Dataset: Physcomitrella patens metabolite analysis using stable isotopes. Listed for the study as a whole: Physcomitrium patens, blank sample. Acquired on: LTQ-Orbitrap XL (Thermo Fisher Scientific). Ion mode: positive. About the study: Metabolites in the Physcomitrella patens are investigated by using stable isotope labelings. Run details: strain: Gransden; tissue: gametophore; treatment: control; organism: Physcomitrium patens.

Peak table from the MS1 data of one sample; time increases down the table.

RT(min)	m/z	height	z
5.59	539.080	5.6e4	-
5.59	372.047	4.8e4	-
5.59	145.119	4.0e4	-
5.59	380.095	3.8e4	-
5.61	285.119	1.4e5	-
5.61	309.060	1.1e5	-
5.61	171.017	9.9e4	-
5.61	448.166	8.5e4	-
5.61	363.081	7.5e4	-
5.61	467.127	7.1e4	-
5.61	382.074	6.9e4	-
5.61	268.103	5.8e4	-
5.61	624.198	5.3e4	-
5.61	528.132	5.2e4	-
5.61	143.063	5.1e4	-
5.61	332.145	4.6e4	-
5.61	156.077	2.8e4	-
5.61	651.209	2.1e4	-
5.61	107.047	2.0e4	-
5.61	275.052	1.7e4	-
5.65	189.135	7.7e4	-
5.65	281.621	7.4e4	2
5.65	150.076	5.4e4	-
5.65	106.046	5.0e4	-
5.65	409.085	4.8e4	-
5.65	273.037	4.6e4	-
5.65	562.235	4.4e4	-
5.65	216.063	4.2e4	-
5.65	219.026	4.2e4	-
5.65	336.080	3.7e4	-
5.65	277.139	3.7e4	-
5.65	464.056	3.6e4	-
5.65	181.071	2.6e4	-
5.65	277.032	2.4e4	-
5.65	259.021	2.0e4	-
5.65	578.338	1.6e4	-
5.67	391.182	1.6e5	1
5.67	147.072	1.5e5	-
5.67	196.095	1.4e5	1
5.67	231.038	8.5e4	-
5.67	359.014	8.0e4	-
5.67	399.981	7.6e4	-
5.67	134.042	7.1e4	-
5.67	239.087	6.4e4	-
5.67	291.907	6.3e4	-
5.67	266.098	5.6e4	-
5.67	424.085	3.3e4	-
5.67	441.101	3.2e4	-
5.67	672.104	2.8e4	-
5.67	423.090	2.7e4	-
5.67	239.935	2.6e4	-
5.67	116.011	2.0e4	-
5.67	699.116	1.8e4	-
5.67	291.048	1.8e4	-
5.70	630.995	1.1e5	-
5.70	427.975	9.9e4	-
5.70	533.018	9.0e4	-
5.70	525.952	8.8e4	-
5.70	644.027	8.8e4	-
5.70	623.929	8.0e4	-
5.70	490.892	7.5e4	-
5.70	658.006	6.7e4	-
5.70	435.041	6.6e4	-
5.70	573.061	6.4e4	-
5.70	282.050	6.3e4	-
5.70	560.029	5.8e4	-
5.70	329.999	5.8e4	-
5.70	728.972	5.6e4	-
5.70	595.934	4.6e4	-
5.70	446.834	4.5e4	-
5.70	348.857	4.2e4	-
5.70	156.042	4.0e4	-
5.70	462.052	4.0e4	-
5.70	252.119	3.9e4	-
5.70	238.928	3.8e4	-
5.70	588.868	3.8e4	-
5.70	563.908	3.3e4	-
5.70	416.873	3.1e4	-
5.70	430.871	2.6e4	-
5.70	367.954	2.2e4	-
5.70	465.931	2.2e4	-
5.70	136.940	2.1e4	-
5.70	578.375	2.1e4	-
5.70	410.069	2.0e4	-
5.70	213.988	1.8e4	-
5.73	574.044	1.6e5	-
5.73	378.091	1.4e5	-
5.73	769.999	1.3e5	-
5.73	476.068	1.3e5	-
5.73	279.130	1.1e5	-
5.73	245.053	9.9e4	-
5.73	867.976	9.2e4	-
5.73	441.007	8.7e4	-
5.73	561.013	8.0e4	-
5.73	671.038	7.8e4	-
5.73	267.082	7.7e4	-
5.73	658.990	7.7e4	-
5.73	463.036	6.4e4	-
5.73	475.084	6.2e4	-
5.73	365.059	5.9e4	-
5.73	546.050	5.8e4	-
5.73	526.096	4.4e4	-
5.73	437.117	3.8e4	-
5.73	448.073	3.8e4	-
5.73	197.710	3.3e4	-
5.73	445.826	3.0e4	-
5.73	188.634	2.5e4	-
5.73	188.629	2.4e4	-
5.73	188.619	2.3e4	-
5.73	193.930	2.2e4	-
5.73	100.988	2.1e4	-
5.73	556.127	1.7e4	-
5.73	188.653	1.6e4	-
5.76	147.081	1.5e5	-
5.76	147.083	1.3e5	-
5.76	147.069	1.2e5	-
5.76	1027.077	1.1e5	-
5.76	147.067	1.1e5	-
5.76	147.086	9.6e4	-
5.76	881.008	9.5e4	-
5.76	916.068	9.5e4	-
5.76	1014.045	9.2e4	-
5.76	330.142	8.2e4	-
5.76	391.113	6.9e4	-
5.76	147.093	6.4e4	-
5.76	818.091	6.3e4	-
5.76	428.119	6.2e4	-
5.76	576.940	5.7e4	-
5.76	147.091	5.6e4	-
5.76	101.071	5.3e4	-
5.76	147.063	5.0e4	-
5.76	147.062	4.9e4	-
5.76	177.087	4.9e4	-
5.76	188.032	4.2e4	-
5.76	147.089	4.0e4	-
5.76	1125.054	3.9e4	-
5.76	569.159	3.9e4	-
5.76	147.098	3.3e4	-
5.76	628.032	3.0e4	-
5.76	147.045	3.0e4	-
5.76	879.215	2.9e4	-
5.76	147.102	2.9e4	-
5.76	651.152	2.9e4	-
5.76	494.927	2.7e4	-
5.76	147.284	2.6e4	-
5.76	134.050	2.5e4	-
5.76	530.055	2.5e4	-
5.76	188.626	2.5e4	-
5.76	188.622	2.4e4	-
5.76	147.032	2.4e4	-
5.76	578.514	2.3e4	-
5.76	147.042	2.3e4	-
5.76	147.041	2.2e4	-
5.76	147.048	2.2e4	-
5.76	147.104	2.2e4	-
5.76	378.081	2.0e4	-
5.76	763.016	2.0e4	-
5.76	188.612	2.0e4	-
5.76	689.873	2.0e4	-
5.76	134.039	2.0e4	-
5.76	147.039	1.9e4	-
5.76	674.917	1.8e4	-
5.76	283.009	1.8e4	-
5.78	713.131	1.1e5	1
5.78	462.089	5.7e4	-
5.78	380.986	5.7e4	-
5.78	527.055	5.5e4	-
5.78	625.032	5.3e4	-
5.78	478.963	4.6e4	-
5.78	723.009	4.1e4	-
5.78	417.138	3.7e4	-
5.78	396.949	3.4e4	-
5.78	700.100	3.4e4	-
5.78	465.139	3.2e4	-
5.78	859.200	2.7e4	-
5.78	811.109	2.1e4	-
5.78	170.058	2.0e4	-
5.78	820.986	1.9e4	-
5.78	350.085	1.8e4	-
5.78	291.130	1.6e4	-
5.81	185.032	1.6e5	-
5.81	271.069	1.3e5	-
5.81	502.156	1.0e5	-
5.81	665.039	8.3e4	-
5.81	266.135	6.6e4	-
5.81	600.133	5.6e4	-
5.81	380.095	4.4e4	-
5.81	417.046	4.3e4	-
5.81	404.179	3.7e4	-
5.81	429.078	3.0e4	-
5.81	333.069	2.3e4	-
5.81	567.062	2.1e4	-
5.81	229.907	1.8e4	-
5.84	187.000	9.3e4	-
5.84	446.094	9.0e4	-
5.84	405.009	8.3e4	-
5.84	393.127	7.5e4	-
5.84	394.043	3.7e4	-
5.84	282.118	3.6e4	-
5.84	319.069	3.3e4	-
